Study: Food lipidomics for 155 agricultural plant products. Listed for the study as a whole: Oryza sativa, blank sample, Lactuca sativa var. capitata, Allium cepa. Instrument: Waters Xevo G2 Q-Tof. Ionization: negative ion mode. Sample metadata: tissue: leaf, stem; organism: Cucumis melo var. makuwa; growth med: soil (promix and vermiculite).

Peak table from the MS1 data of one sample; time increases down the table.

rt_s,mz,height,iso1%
127,723.437,3.8e2,-
127,134.034,3.5e2,-
127,781.441,2.1e2,-
127,101.935,2.2e2,-
127,693.452,5.3e2,-
127,815.476,3.3e2,-
128,176.844,7.7e2,-
128,695.466,2.4e2,-
128,768.449,4.8e2,-
128,320.725,2.9e2,-
128,675.407,2.3e2,-
128,297.873,1.9e2,-
128,223.843,3.0e2,-
128,724.431,2.2e2,-
128,927.505,2.6e2,-
129,721.411,2.8e2,-
129,805.450,2.5e2,-
129,771.441,3.1e2,-
129,692.460,2.5e2,-
129,200.860,3.6e2,-
129,851.517,2.8e2,-
129,137.010,3.6e2,-
129,656.395,2.7e2,-
130,255.821,3.8e2,-
130,671.470,3.0e2,-
130,263.892,1.9e2,-
130,837.503,4.9e2,48
130,101.938,2.0e2,-
131,662.331,4.3e2,-
131,819.484,3.0e2,-
131,869.473,2.5e2,-
131,628.370,5.2e2,-
131,724.352,4.4e2,-
131,144.882,3.8e2,-
131,868.503,3.4e2,-
132,600.337,6.2e2,-
132,693.438,2.2e2,-
132,176.842,6.6e2,-
132,649.395,2.2e2,-
133,627.366,7.0e2,-
133,602.346,2.7e2,-
133,107.027,2.7e2,-
134,199.806,5.0e2,-
134,261.890,4.7e2,-
134,739.423,3.6e2,-
135,669.447,5.5e2,-
135,401.092,3.2e2,-
135,180.844,5.4e2,-
135,691.445,3.6e2,-
135,299.873,2.4e2,-
135,661.409,2.1e2,-
135,694.461,3.6e2,57
135,693.459,2.6e2,-
135,670.457,2.5e2,-
136,769.440,2.8e2,-
136,785.470,4.6e2,-
136,600.341,3.0e2,-
136,225.801,2.1e2,-
136,200.858,2.0e2,-
136,671.475,3.3e2,-
136,199.810,3.1e2,-
136,182.839,2.2e2,-
136,900.493,1.9e2,-
136,257.821,6.2e2,-
136,255.826,4.6e2,-
136,802.472,4.1e2,-
136,662.340,2.2e2,-
137,146.966,3.9e2,-
137,144.885,2.8e2,-
137,695.462,2.7e2,-
137,159.974,2.3e2,-
137,169.879,2.0e2,-
137,263.890,2.0e2,-
137,671.461,3.5e2,-
137,217.850,2.7e2,-
137,297.873,2.4e2,-
137,99.926,2.0e2,-
138,691.446,3.7e2,-
138,320.718,2.7e2,-
138,660.427,4.0e2,-
139,137.011,3.4e2,-
139,785.469,2.2e2,-
139,257.822,6.1e2,-
139,160.844,2.5e2,-
140,259.819,2.7e2,-
140,180.840,6.3e2,-
140,322.715,2.2e2,-
141,844.493,4.6e2,-
141,261.900,2.3e2,-
141,107.028,4.0e2,-
141,144.885,3.4e2,-
141,162.840,2.6e2,-
141,676.429,3.9e2,-
142,867.428,5.4e2,-
142,180.843,4.9e2,-
142,793.438,2.4e2,-
142,669.452,6.9e2,-
142,692.448,1.9e2,-
142,180.840,5.9e2,-
142,868.434,2.7e2,-
142,261.894,2.7e2,-
143,671.458,5.9e2,-
143,255.824,4.8e2,-
143,144.923,3.2e2,-
143,805.417,2.8e2,-
143,137.008,2.1e2,-
143,142.883,2.5e2,-
144,746.409,2.4e2,-
144,200.863,2.4e2,-
144,199.806,7.5e2,-
144,221.845,5.7e2,-
144,707.432,3.5e2,-
144,377.148,2.7e2,-
144,223.842,2.5e2,-
145,378.149,2.6e2,-
145,693.447,3.5e2,-
145,870.512,5.2e2,-
145,610.383,4.3e2,-
145,816.468,2.8e2,-
145,123.054,2.3e2,-
145,771.176,2.2e2,-
146,243.900,3.7e2,-
146,259.813,2.5e2,-
146,121.041,2.0e2,-
146,784.463,3.4e2,-
146,637.391,3.4e2,-
146,799.490,4.9e2,-
146,870.523,4.2e2,-
146,671.467,4.1e2,-
146,261.894,3.8e2,-
146,568.365,2.1e2,-
147,662.414,3.6e2,-
147,771.440,2.3e2,-
147,137.007,3.9e2,-
147,101.934,2.5e2,-
147,853.480,4.1e2,-
147,695.459,3.0e2,-
147,138.022,2.6e2,-
147,116.931,2.6e2,-
148,257.823,6.6e2,-
148,695.475,3.4e2,-
148,880.438,2.0e2,-
148,134.899,2.5e2,-
148,322.717,4.0e2,-
149,130.040,3.6e2,-
149,227.795,2.4e2,-
149,159.973,2.0e2,-
149,180.844,6.2e2,-
149,320.711,4.3e2,-
150,320.716,3.2e2,-
150,107.024,2.0e2,-
150,847.488,5.5e2,45
150,136.051,2.5e2,-
150,121.040,3.0e2,-
150,101.935,2.5e2,-
151,221.844,5.5e2,-
151,841.465,2.0e2,-
151,217.851,2.0e2,-
151,671.464,3.9e2,43
151,762.245,2.2e2,-
152,123.057,1.9e2,-
152,318.714,2.1e2,-
152,259.817,2.1e2,-
153,144.880,2.9e2,-
153,1156.657,2.2e2,-
153,693.459,4.3e2,-
153,180.841,7.3e2,-
153,851.510,5.9e2,-
153,847.496,2.9e2,-
154,841.499,3.5e2,-
154,259.813,2.1e2,-
154,868.509,4.2e2,-
154,669.451,7.4e2,-
154,662.411,4.1e2,-
154,867.514,2.9e2,-
154,121.044,2.2e2,-
154,797.481,2.0e2,-
155,691.447,6.7e2,-
155,746.455,2.4e2,-
155,694.460,2.0e2,-
155,225.801,2.4e2,-
155,221.840,6.5e2,-
155,760.256,3.0e2,-
155,695.473,3.1e2,-
156,691.437,7.6e2,-
156,259.818,1.9e2,-
156,257.823,7.0e2,-
156,692.455,4.5e2,-
156,872.520,3.7e2,68
156,846.485,2.7e2,-
156,845.470,4.1e2,-
156,144.881,3.2e2,-
156,797.471,2.1e2,-
156,142.884,3.5e2,-
157,872.531,3.7e2,-
157,762.248,3.3e2,-
157,647.425,2.2e2,-
157,322.709,2.1e2,-
157,123.055,2.3e2,-
157,693.451,4.8e2,-
157,796.466,4.0e2,-
157,845.492,3.2e2,-
157,857.471,3.7e2,-
157,917.547,3.6e2,-
157,225.799,2.3e2,-
158,900.560,5.7e2,29
158,692.440,2.9e2,-
158,162.844,2.6e2,-
158,257.819,5.1e2,-
158,906.532,3.1e2,-
158,843.480,4.4e2,-
158,734.460,2.0e2,-
158,785.480,6.8e2,-
158,916.563,5.5e2,66
158,610.370,2.5e2,-
159,821.499,5.1e2,-
159,822.525,2.8e2,-
159,805.510,2.3e2,-
159,901.557,2.2e2,-
159,965.489,3.2e2,-
159,694.460,2.6e2,-
159,842.484,2.3e2,-
159,671.456,4.0e2,-
159,822.506,3.7e2,-
159,806.514,2.1e2,-
159,906.545,2.0e2,-
159,160.841,1.9e2,-
160,118.926,2.5e2,-
160,785.500,3.0e2,-
160,121.040,2.9e2,-
160,812.513,2.6e2,-
160,828.513,2.3e2,-
160,144.924,2.1e2,-
160,116.928,2.2e2,-
161,697.468,3.3e2,-
161,901.576,2.2e2,-
161,853.489,4.2e2,44
161,917.571,2.7e2,-
161,320.717,2.6e2,-
162,159.977,2.8e2,-
162,279.235,7.1e2,21
162,670.455,3.7e2,-
162,671.461,4.9e2,-
162,916.571,3.4e2,-
162,1049.544,3.5e2,-
162,101.933,2.8e2,-
163,221.842,6.8e2,-
163,199.804,5.9e2,-
163,259.811,2.6e2,-
163,731.445,2.4e2,-
163,279.231,5.1e2,-
163,257.820,4.9e2,-
163,1065.547,4.6e2,-
163,243.895,3.3e2,-
164,1065.526,3.9e2,-
164,999.576,3.1e2,-
164,900.566,3.0e2,-
164,916.571,2.7e2,-
164,107.024,2.6e2,-
164,672.472,2.3e2,-
164,162.838,2.0e2,-
164,987.541,4.2e2,-
164,635.389,2.4e2,-
164,1032.556,4.1e2,-
164,995.568,2.8e2,-
164,1004.547,7.4e2,81
164,646.417,4.4e2,-
164,952.566,4.4e2,-
165,821.510,3.8e2,-
165,1128.543,2.5e2,-
165,988.555,4.4e2,79
165,322.711,2.7e2,-
165,731.451,2.6e2,-
166,148.048,3.9e2,-
166,849.501,6.1e2,-
166,949.561,5.4e2,-
166,255.823,4.6e2,-
166,850.516,3.0e2,-
166,225.800,2.6e2,-
166,838.507,2.2e2,-
166,465.302,4.2e2,-
167,691.423,4.7e2,-
167,830.475,3.1e2,-
167,123.054,2.5e2,-
167,988.533,2.4e2,-
167,116.928,2.4e2,-
167,866.523,2.4e2,-
167,849.525,4.4e2,-
167,999.593,2.1e2,-
167,225.797,1.9e2,-
168,757.461,2.6e2,-
168,858.449,2.4e2,-
168,829.474,7.4e2,-
168,671.461,4.9e2,-
168,773.460,2.4e2,-
168,669.446,6.0e2,-
168,672.466,3.5e2,-
168,144.922,2.7e2,-
168,988.548,3.4e2,-
169,903.599,2.2e2,-
169,122.036,2.0e2,-
169,858.430,4.7e2,-
169,997.596,3.6e2,-
169,854.511,3.3e2,-
169,695.463,3.1e2,-
169,107.028,2.4e2,-
169,121.040,4.4e2,-
169,144.926,2.1e2,-
170,757.472,4.5e2,-
170,696.475,2.6e2,-
170,159.977,2.3e2,-
170,150.065,2.2e2,-
170,918.568,6.2e2,72
170,221.842,5.7e2,-
170,902.573,5.4e2,-
170,839.562,3.1e2,-
170,830.491,3.2e2,-
171,160.842,2.9e2,-
171,921.547,2.9e2,-
171,858.528,2.8e2,-
171,322.717,2.8e2,-
172,180.840,6.0e2,-
172,134.035,2.2e2,-
172,142.881,3.7e2,-
172,136.051,4.5e2,-
172,898.539,2.8e2,-
172,691.439,4.4e2,-
172,671.468,4.3e2,-
172,160.838,3.6e2,-
172,672.464,3.1e2,-
173,257.819,3.8e2,-
173,261.896,2.0e2,-
173,180.838,4.8e2,-
173,144.882,4.7e2,-
173,858.549,3.7e2,-
173,762.232,2.7e2,-
173,692.440,2.1e2,-
173,670.452,4.6e2,-
174,693.448,6.1e2,-
174,199.803,4.3e2,-
174,299.203,2.2e2,-
174,137.014,2.0e2,-
174,962.591,4.9e2,-
174,864.569,4.8e2,-
174,910.572,4.0e2,-
174,998.577,3.7e2,-
174,162.839,3.3e2,-
174,123.058,2.6e2,-
174,898.576,2.0e2,-
174,850.531,3.8e2,-
174,852.509,2.4e2,-
174,257.824,5.3e2,-
174,355.162,4.2e2,-
174,121.041,2.6e2,-
174,759.457,2.1e2,-
175,180.841,6.4e2,-
175,355.155,6.0e2,-
175,256.234,7.1e2,-
175,671.478,4.7e2,-
175,356.159,4.4e2,-
175,697.467,2.6e2,-
175,822.529,6.5e2,-
175,929.601,5.8e2,-
175,961.590,2.4e2,-
176,695.468,3.0e2,-
176,157.046,2.6e2,-
176,221.844,6.0e2,-
176,694.449,3.0e2,-
176,673.479,2.0e2,-
177,831.501,5.5e2,-
177,832.517,2.8e2,-
177,1014.553,2.2e2,-
177,997.579,6.6e2,-
177,844.500,6.2e2,-
177,882.552,5.8e2,-
177,775.494,5.6e2,-
177,774.489,5.2e2,-
177,883.567,3.4e2,75
177,923.450,2.8e2,-
177,838.530,2.6e2,-
177,137.010,2.2e2,-
177,810.464,3.7e2,-
177,136.047,2.0e2,-
178,809.444,6.2e2,-
178,144.924,3.7e2,-
178,873.554,2.9e2,-
178,692.460,2.6e2,-
178,124.054,2.2e2,-
178,849.508,5.8e2,-
178,905.498,4.3e2,-
178,949.494,7.4e2,-
178,605.407,3.8e2,-
178,874.542,3.8e2,66
178,894.525,3.2e2,-
178,527.285,3.0e2,-
178,645.412,2.4e2,-
178,123.058,2.0e2,-
179,513.311,6.7e2,-
179,834.526,5.0e2,-
179,277.219,5.0e2,-
